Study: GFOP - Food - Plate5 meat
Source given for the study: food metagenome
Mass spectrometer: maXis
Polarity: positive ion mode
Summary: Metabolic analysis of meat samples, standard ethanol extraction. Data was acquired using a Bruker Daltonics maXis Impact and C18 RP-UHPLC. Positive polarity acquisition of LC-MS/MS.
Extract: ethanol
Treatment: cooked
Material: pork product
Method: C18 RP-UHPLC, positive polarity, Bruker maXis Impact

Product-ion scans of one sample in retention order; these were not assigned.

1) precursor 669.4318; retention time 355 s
m/z (Th):
89.0622; 127.1140; 133.0865; 155.0733; 171.1402; 172.1425; 177.1140; 243.1245; 261.1339; 287.1532; 331.1808; 375.2075; 393.2137; 437.2463; 622.0364
Int.:
80; 61; 142; 41; 1000; 122; 99; 37; 34; 40; 30; 33; 31; 54; 235

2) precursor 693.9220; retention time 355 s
m/z (Th):
87.0453; 89.0619; 127.1131; 133.0879; 171.1401; 172.1425; 177.1127; 287.1494; 393.2162; 437.2424
Int.:
32; 122; 47; 180; 1000; 109; 80; 31; 37; 39

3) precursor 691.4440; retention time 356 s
m/z (Th):
89.0630; 127.1141; 133.0872; 171.1401; 172.1429; 177.1154; 331.1790; 375.2073; 437.2429; 481.2669
Int.:
60; 36; 160; 1000; 78; 48; 32; 34; 36; 39

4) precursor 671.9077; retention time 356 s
m/z (Th):
89.0614; 127.1134; 133.0880; 171.1404; 172.1437; 177.1143; 243.1247; 437.2434
Int.:
61; 42; 153; 1000; 123; 53; 34; 31

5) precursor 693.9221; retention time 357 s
m/z (Th):
89.0619; 127.1130; 133.0872; 171.1400; 172.1439; 177.1145; 375.2077; 691.3995
Int.:
89; 60; 181; 1000; 101; 71; 34; 61

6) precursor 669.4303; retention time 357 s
m/z (Th):
89.0625; 111.0452; 127.1143; 133.0876; 155.0728; 171.1403; 172.1434; 177.1156; 287.1490; 437.2396; 622.0383
Int.:
77; 45; 66; 175; 38; 1000; 86; 44; 35; 33; 144

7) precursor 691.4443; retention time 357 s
m/z (Th):
89.0616; 127.1139; 133.0876; 171.1404; 172.1435; 177.1148; 199.0974; 375.2050
Int.:
56; 32; 175; 1000; 97; 59; 37; 33

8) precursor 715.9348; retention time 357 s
m/z (Th):
89.0617; 127.1157; 133.0875; 171.1403; 172.1442; 177.1146; 305.1621; 369.1357; 370.1396
Int.:
100; 34; 130; 1000; 108; 75; 30; 371; 63

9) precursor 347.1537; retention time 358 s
m/z (Th):
103.0562; 105.0719; 107.0523; 109.0668; 115.0545; 119.0484; 121.0661; 125.0616; 133.0676; 137.0611; 147.0446; 149.0606; 151.0760; 153.0573; 154.0605; 161.0612; 162.0660; 163.0395; 163.0759; 165.0926; 167.0717; 177.0536; 178.0647; 179.0726; 180.0756; 193.0884; 194.0966; 195.1003
Int.:
51; 91; 70; 160; 46; 37; 36; 204; 203; 86; 114; 71; 98; 384; 42; 173; 50; 43; 93; 83; 311; 72; 72; 625; 84; 240; 1000; 107

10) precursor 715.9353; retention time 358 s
m/z (Th):
89.0613; 133.0878; 171.1402; 172.1447; 177.1140; 369.1360; 370.1368
Int.:
50; 164; 1000; 79; 58; 221; 53

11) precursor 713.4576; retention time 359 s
m/z (Th):
89.0619; 127.1145; 133.0873; 171.1400; 172.1432; 177.1135; 369.1357; 370.1401
Int.:
56; 35; 155; 1000; 123; 55; 186; 32

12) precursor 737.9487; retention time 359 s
m/z (Th):
89.0623; 133.0879; 171.1402; 172.1439; 177.1143; 735.4249; 736.4290
Int.:
59; 164; 1000; 95; 62; 95; 36

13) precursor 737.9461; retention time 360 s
m/z (Th):
89.0618; 127.1114; 133.0875; 171.1404; 172.1436; 177.1143; 287.1508; 735.4226
Int.:
79; 36; 146; 1000; 101; 76; 41; 54

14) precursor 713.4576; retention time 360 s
m/z (Th):
89.0612; 133.0869; 171.1398; 172.1440; 177.1143; 437.2402; 481.2644; 639.2155
Int.:
55; 150; 1000; 80; 50; 33; 35; 35

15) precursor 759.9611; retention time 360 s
m/z (Th):
89.0616; 133.0879; 171.1404; 172.1442; 177.1135; 184.0750
Int.:
94; 197; 1000; 102; 62; 177

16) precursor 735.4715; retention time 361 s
m/z (Th):
89.0617; 111.0456; 133.0878; 171.1399; 172.1436; 177.1122
Int.:
65; 38; 149; 1000; 106; 55

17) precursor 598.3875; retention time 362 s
m/z (Th):
133.0885; 171.1407; 172.1439
Int.:
46; 1000; 111

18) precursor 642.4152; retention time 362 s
m/z (Th):
133.0878; 155.0725; 171.1404; 172.1437; 625.3882
Int.:
40; 30; 1000; 137; 39

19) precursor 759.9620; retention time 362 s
m/z (Th):
89.0615; 133.0866; 171.1400; 172.1447; 177.1137; 184.0749; 199.0999; 287.1503; 583.2704; 647.3652; 759.9548
Int.:
104; 143; 1000; 62; 117; 428; 46; 32; 36; 38; 43

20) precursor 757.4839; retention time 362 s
m/z (Th):
95.0506; 133.0886; 155.0620; 171.1399; 172.1451; 177.1161; 184.0334; 184.0752; 185.0809; 331.1760; 415.2622; 437.2381
Int.:
55; 180; 37; 1000; 95; 51; 38; 710; 50; 44; 39; 39

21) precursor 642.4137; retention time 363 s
m/z (Th):
133.0876; 155.0714; 171.1403; 172.1439
Int.:
56; 42; 1000; 102

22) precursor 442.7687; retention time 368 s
m/z (Th):
133.0879; 171.1400; 172.1447
Int.:
55; 1000; 94

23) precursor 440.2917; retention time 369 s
m/z (Th):
89.0638; 99.0465; 109.1011; 127.1160; 155.0754; 171.0904; 171.1153; 171.1408; 172.1455
Int.:
80; 82; 60; 60; 52; 62; 70; 1000; 135

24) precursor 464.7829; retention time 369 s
m/z (Th):
89.0615; 133.0889; 171.1402; 172.1441
Int.:
31; 73; 1000; 95

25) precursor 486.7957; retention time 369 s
m/z (Th):
89.0608; 111.0464; 133.0867; 171.1404; 172.1431
Int.:
62; 33; 57; 1000; 108

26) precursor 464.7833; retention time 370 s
m/z (Th):
127.1135; 133.0892; 171.1399; 172.1453
Int.:
46; 55; 1000; 103

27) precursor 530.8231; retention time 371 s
m/z (Th):
89.0638; 99.0459; 127.1116; 133.0871; 171.1407; 172.1444
Int.:
53; 42; 39; 40; 1000; 112

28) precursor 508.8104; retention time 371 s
m/z (Th):
133.0905; 171.1397; 172.1428
Int.:
60; 1000; 70

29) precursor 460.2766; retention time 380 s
m/z (Th):
107.0903; 119.0868; 120.0903; 129.0595; 133.0694; 135.0834; 136.0849
Int.:
148; 1000; 91; 64; 79; 631; 68

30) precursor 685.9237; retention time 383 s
m/z (Th):
87.0463; 89.0618; 133.0864; 155.1470; 177.1132; 199.1725; 200.1768; 305.1625; 331.1818; 393.2105; 437.2420; 479.2245; 481.2703; 525.3038
Int.:
33; 71; 181; 59; 54; 1000; 107; 35; 38; 33; 49; 45; 48; 34

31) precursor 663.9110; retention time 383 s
m/z (Th):
89.0615; 122.0621; 133.0880; 140.0734; 152.0721; 155.1460; 177.1141; 188.0941; 199.1716; 200.1753; 261.1354; 294.0775; 331.1781; 359.2625; 560.2904; 578.2967; 579.2982; 622.0356
Int.:
93; 34; 141; 51; 56; 51; 59; 111; 1000; 139; 33; 34; 32; 169; 44; 108; 37; 90

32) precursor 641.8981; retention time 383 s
m/z (Th):
89.0623; 133.0882; 155.1466; 177.1137; 188.0947; 199.1719; 200.1751; 243.1227; 287.1522; 331.1791; 335.2617; 336.2641; 375.2106; 437.2375; 481.2677; 638.4267; 639.4266
Int.:
87; 127; 85; 47; 44; 1000; 133; 38; 34; 38; 64; 54; 31; 33; 36; 92; 39

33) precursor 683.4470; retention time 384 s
m/z (Th):
89.0616; 133.0865; 155.1452; 177.1150; 199.1716; 200.1770; 243.1255; 437.2423; 681.4510
Int.:
46; 116; 45; 76; 1000; 60; 38; 35; 277

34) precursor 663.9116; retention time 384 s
m/z (Th):
89.0623; 95.0885; 133.0878; 155.1449; 177.1133; 188.0937; 199.1720; 200.1749; 331.1821; 359.2643; 437.2446; 578.2990; 622.0381
Int.:
85; 31; 161; 63; 51; 45; 1000; 163; 31; 90; 32; 68; 74

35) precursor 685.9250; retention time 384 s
m/z (Th):
89.0624; 133.0873; 155.0729; 155.1461; 177.1148; 199.1725; 200.1753; 287.1540; 682.4532
Int.:
65; 172; 43; 55; 71; 1000; 146; 41; 45

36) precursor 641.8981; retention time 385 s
m/z (Th):
89.0608; 133.0883; 155.1452; 177.1159; 199.1719; 200.1756; 261.1349; 287.1535; 437.2439
Int.:
70; 136; 71; 49; 1000; 157; 32; 44; 37

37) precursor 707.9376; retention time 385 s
m/z (Th):
89.0624; 133.0879; 155.1472; 177.1150; 199.1721; 200.1753; 243.1277; 331.1805; 437.2464; 463.2561
Int.:
91; 202; 50; 64; 1000; 136; 37; 31; 40; 33

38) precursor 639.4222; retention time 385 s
m/z (Th):
89.0611; 133.0885; 155.0742; 155.1450; 177.1133; 199.1724; 200.1741; 331.1771; 335.2618; 437.2438; 481.2722; 554.2958
Int.:
61; 146; 39; 80; 75; 1000; 132; 41; 41; 38; 30; 42

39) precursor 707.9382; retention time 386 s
m/z (Th):
89.0620; 133.0886; 155.1433; 177.1138; 199.1721; 200.1746
Int.:
106; 176; 41; 55; 1000; 136

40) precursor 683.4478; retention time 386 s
m/z (Th):
89.0615; 133.0879; 155.1443; 177.1155; 199.1722; 200.1751; 243.1247; 287.1541; 331.1795; 337.2785; 437.2421
Int.:
68; 166; 50; 70; 1000; 128; 36; 32; 31; 31; 32

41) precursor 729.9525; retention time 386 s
m/z (Th):
89.0613; 133.0885; 155.1447; 177.1136; 199.1723; 200.1751; 287.1528; 481.2671
Int.:
62; 201; 38; 79; 1000; 109; 32; 34

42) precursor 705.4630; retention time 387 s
m/z (Th):
89.0627; 133.0882; 155.1451; 177.1152; 199.1722; 200.1754
Int.:
59; 172; 44; 55; 1000; 138

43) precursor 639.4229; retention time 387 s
m/z (Th):
89.0618; 133.0880; 155.0725; 155.1426; 177.1136; 199.0998; 199.1719; 200.1771; 243.1259; 287.1506; 335.2641; 375.2150
Int.:
69; 142; 32; 104; 62; 39; 1000; 148; 33; 34; 35; 33

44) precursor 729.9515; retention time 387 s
m/z (Th):
89.0619; 133.0871; 155.1459; 177.1143; 199.1720; 200.1756; 287.1537
Int.:
63; 167; 44; 76; 1000; 124; 33

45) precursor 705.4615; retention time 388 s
m/z (Th):
89.0619; 133.0878; 155.1449; 177.1141; 199.1717; 200.1755
Int.:
67; 143; 60; 64; 1000; 146

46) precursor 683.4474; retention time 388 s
m/z (Th):
89.0622; 133.0880; 155.0734; 155.1458; 177.1147; 199.1722; 200.1756; 287.1532
Int.:
49; 149; 36; 44; 65; 1000; 135; 36

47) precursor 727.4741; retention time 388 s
m/z (Th):
89.0610; 133.0871; 155.1453; 177.1153; 199.1724; 200.1754
Int.:
80; 135; 51; 64; 1000; 122

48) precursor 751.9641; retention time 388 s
m/z (Th):
87.0461; 89.0627; 133.0876; 177.1160; 199.1722; 200.1756; 375.2061
Int.:
36; 66; 174; 79; 1000; 124; 31

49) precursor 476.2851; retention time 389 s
m/z (Th):
81.0712; 93.0722; 95.0874; 98.9850; 109.1021; 119.0878; 121.1031; 133.0994; 135.1200; 147.1188; 149.1355; 155.0159; 199.1678; 261.2230; 304.2682; 305.2691; 335.2619; 336.2675
Int.:
70; 40; 98; 80; 70; 45; 129; 37; 73; 35; 65; 38; 53; 90; 251; 82; 1000; 277

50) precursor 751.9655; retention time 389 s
m/z (Th):
89.0620; 133.0877; 155.1456; 177.1149; 199.1726; 200.1758
Int.:
60; 160; 36; 59; 1000; 134

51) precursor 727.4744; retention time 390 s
m/z (Th):
89.0620; 133.0883; 177.1148; 199.1723; 200.1761
Int.:
74; 126; 61; 1000; 133
